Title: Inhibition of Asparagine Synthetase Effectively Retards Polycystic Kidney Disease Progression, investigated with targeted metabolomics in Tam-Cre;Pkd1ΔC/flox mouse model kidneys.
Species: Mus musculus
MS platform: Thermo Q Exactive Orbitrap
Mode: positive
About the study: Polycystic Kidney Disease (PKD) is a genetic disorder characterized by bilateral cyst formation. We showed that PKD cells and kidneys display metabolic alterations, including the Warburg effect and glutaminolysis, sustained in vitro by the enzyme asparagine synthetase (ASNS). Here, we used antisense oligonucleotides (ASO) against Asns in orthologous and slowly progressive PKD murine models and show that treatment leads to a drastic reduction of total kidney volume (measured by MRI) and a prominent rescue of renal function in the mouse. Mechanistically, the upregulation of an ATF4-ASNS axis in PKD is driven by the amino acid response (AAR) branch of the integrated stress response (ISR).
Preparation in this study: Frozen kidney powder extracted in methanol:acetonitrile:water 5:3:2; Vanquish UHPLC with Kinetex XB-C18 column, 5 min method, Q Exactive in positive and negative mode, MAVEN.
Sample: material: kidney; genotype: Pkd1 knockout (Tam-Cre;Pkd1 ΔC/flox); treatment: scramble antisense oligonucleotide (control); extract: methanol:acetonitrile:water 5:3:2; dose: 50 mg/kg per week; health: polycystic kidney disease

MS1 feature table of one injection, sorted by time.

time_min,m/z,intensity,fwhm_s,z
1.99,410.290,9.8e4,1,-
1.99,317.660,8.9e4,1,-
2.00,427.267,1.0e6,2,1
2.00,171.149,3.6e5,24,-
2.00,422.311,2.7e5,2,-
2.00,151.112,2.7e5,3,-
2.00,135.081,2.2e5,2,-
2.00,232.100,1.6e5,2,-
2.00,566.290,1.5e5,1,-
2.00,199.130,1.4e5,2,-
2.00,337.169,1.0e5,1,-
2.00,814.688,1.0e5,9,-
2.00,183.102,8.6e4,6,-
2.00,566.345,6.7e4,2,-
2.00,382.295,8.1e5,1,1
2.00,701.559,7.3e5,13,-
2.00,304.230,5.1e5,1,-
2.00,418.748,5.0e5,9,2
2.00,440.314,4.5e5,2,1
2.00,320.295,4.5e5,2,1
2.00,346.310,3.2e5,5,1
2.00,99.014,2.4e5,1,-
2.00,200.237,2.3e5,1,-
2.00,725.557,2.2e5,8,-
2.00,420.764,1.6e5,4,-
2.00,178.035,1.4e5,1,-
2.00,409.724,1.3e5,10,-
2.00,356.280,1.1e5,1,-
2.00,504.345,9.6e4,2,-
2.00,304.285,9.3e4,1,-
2.00,774.543,8.5e4,19,-
2.00,408.324,7.5e4,3,-
2.00,253.144,6.9e4,3,-
2.00,311.222,6.3e4,4,-
2.01,572.371,9.3e4,1,-
2.01,342.189,8.4e4,7,-
2.01,239.164,6.5e4,2,-
2.01,399.764,5.2e5,9,2
2.01,180.102,2.3e5,1,-
2.01,387.358,2.2e5,1,-
2.01,443.233,2.0e5,1,-
2.01,431.250,1.9e5,6,-
2.01,689.559,1.6e5,14,1
2.01,568.340,1.4e5,9,-
2.01,315.178,1.3e5,1,-
2.01,369.352,1.2e5,12,-
2.01,293.196,1.2e5,1,-
2.01,480.345,1.0e5,2,-
2.01,258.279,9.5e4,1,-
2.01,408.257,9.3e4,12,-
2.01,377.729,9.0e4,3,-
2.01,155.993,8.9e4,7,-
2.01,212.237,7.7e4,1,-
2.01,241.143,6.9e4,12,-
2.01,256.264,5.9e4,2,-
2.02,280.263,7.0e5,1,-
2.02,462.322,1.7e5,1,-
2.02,184.073,1.7e5,5,-
2.02,419.749,1.2e5,8,-
2.02,726.561,1.0e5,8,-
2.02,661.492,9.1e4,4,-
2.02,678.471,7.7e4,3,-
2.02,402.263,7.4e4,2,-
2.02,255.159,7.0e4,11,-
2.02,782.617,6.1e4,2,-
2.02,429.217,3.6e5,1,1
2.02,438.321,3.1e5,2,1
2.02,112.520,2.6e5,4,-
2.02,99.014,2.4e5,5,-
2.02,793.559,1.5e5,15,-
2.02,405.739,1.4e5,2,-
2.02,452.314,8.3e4,2,-
2.02,411.740,8.1e4,10,-
2.02,757.622,7.6e4,5,-
2.02,774.601,7.2e4,3,-
2.02,812.545,7.1e4,8,-
2.02,258.170,6.6e4,2,-
2.02,414.321,1.6e6,2,1
2.02,705.582,9.4e5,11,1
2.02,244.137,6.6e5,2,1
2.02,214.253,6.5e5,1,-
2.02,423.289,6.1e5,2,1
2.02,345.206,4.6e5,1,1
2.02,430.748,2.7e5,6,-
2.02,415.261,1.5e5,7,-
2.02,766.573,1.4e5,9,-
2.02,213.110,1.1e5,1,-
2.02,786.507,1.1e5,9,-
2.02,760.641,9.7e4,8,-
2.02,675.544,9.2e4,8,-
2.02,526.314,8.9e4,11,-
2.02,227.201,7.7e4,5,-
2.02,718.466,7.6e4,3,-
2.02,263.125,6.8e4,1,-
2.03,85.076,1.5e6,4,-
2.03,502.293,6.0e5,5,1
2.03,223.988,5.1e5,24,-
2.03,330.246,4.3e5,1,-
2.03,213.142,2.1e5,8,-
2.03,272.295,1.9e5,1,-
2.03,815.701,1.6e5,12,-
2.03,359.149,1.5e5,1,-
2.03,376.175,1.5e5,1,-
2.03,432.764,1.3e5,8,2
2.03,442.748,1.3e5,6,-
2.03,213.149,8.9e4,6,-
2.03,351.283,8.0e4,6,-
2.03,197.154,7.0e4,8,-
2.03,225.149,6.9e4,3,-
2.03,410.725,6.5e4,7,-
2.03,128.071,6.2e4,1,-
2.03,394.295,6.8e5,2,1
2.03,276.269,4.3e5,1,-
2.03,702.563,3.2e5,12,-
2.03,258.206,2.7e5,2,-
2.03,286.274,2.0e5,2,-
2.03,438.298,1.9e5,2,-
2.03,412.306,1.8e5,2,-
2.03,606.413,1.6e5,3,1
2.03,228.159,1.1e5,3,-
2.03,243.159,9.6e4,1,-
2.03,321.087,9.6e4,1,-
2.03,268.264,9.1e4,3,-
2.03,721.594,9.0e4,6,-
2.03,153.127,7.3e4,3,-
2.04,768.554,1.1e6,15,1
2.04,724.528,8.4e5,13,-
2.04,240.232,4.7e5,1,-
2.04,78.175,4.7e5,12,-
2.04,214.180,3.5e5,2,-
2.04,176.110,3.4e5,2,-
2.04,792.553,3.0e5,14,-
2.04,608.392,2.7e5,5,-
2.04,730.538,2.4e5,10,-
2.04,365.278,2.2e5,1,-
2.04,78.287,1.8e5,11,-
2.04,322.285,1.8e5,1,-
2.04,546.283,1.5e5,5,-
2.04,406.338,1.0e5,4,-
2.04,447.293,1.0e5,1,-
2.04,425.311,9.8e4,1,-
2.04,624.351,6.6e4,4,-
2.04,155.143,6.2e4,2,-
2.04,186.131,3.4e5,8,-
2.04,544.339,2.8e5,2,1
2.04,344.289,2.4e5,8,-
2.04,317.196,2.4e5,1,-
2.04,358.295,2.3e5,2,-
2.04,227.164,1.8e5,1,-
2.04,342.278,1.8e5,5,-
2.04,81.619,1.7e5,15,-
2.04,420.311,1.6e5,1,-
2.04,209.154,1.4e5,2,-
2.04,466.329,1.3e5,2,-
2.04,821.625,1.3e5,6,-
2.04,99.081,1.3e5,2,-
2.04,89.843,1.2e5,5,-
2.04,288.641,1.0e5,1,-
2.04,271.227,1.0e5,14,-
2.04,729.591,9.9e4,11,-
2.04,125.096,9.7e4,3,-
2.04,566.382,9.0e4,4,-
2.05,295.227,1.3e6,2,1
2.05,320.295,4.1e5,1,-
2.05,318.300,3.0e5,2,-
2.05,228.269,1.9e5,2,-
2.05,820.586,1.1e5,7,-
2.05,289.158,9.3e4,1,-
2.05,195.138,8.3e4,7,-
2.05,235.114,8.2e4,1,-
2.05,302.305,1.0e6,1,1
2.05,299.110,9.6e5,2,1
2.05,277.128,7.0e5,2,1
2.05,353.230,6.9e5,2,1
2.05,313.237,6.0e5,2,1
2.05,124.087,3.0e5,4,-
2.05,213.600,2.3e5,1,-
2.05,387.274,2.1e5,2,-
2.05,203.091,2.1e5,1,-
2.05,431.756,1.6e5,9,2
2.05,157.050,1.5e5,1,-
2.05,89.731,1.3e5,15,-
2.05,609.396,1.1e5,5,-
2.05,294.155,1.1e5,1,-
2.05,322.186,1.1e5,1,-
2.05,398.226,9.1e4,5,-
2.05,782.523,8.4e4,5,-
2.05,674.440,7.8e4,4,-
2.05,748.613,6.4e4,2,-
2.06,329.316,1.5e6,1,1
2.06,352.291,7.2e5,12,-
2.06,750.544,6.3e5,16,-
2.06,464.337,5.2e5,1,-
2.06,347.222,4.3e5,2,-
2.06,706.539,3.9e5,11,-
2.06,427.267,2.5e5,1,-
2.06,672.422,2.3e5,3,-
2.06,731.607,2.1e5,12,-
2.06,356.262,2.1e5,1,-
2.06,72.271,1.3e5,3,-
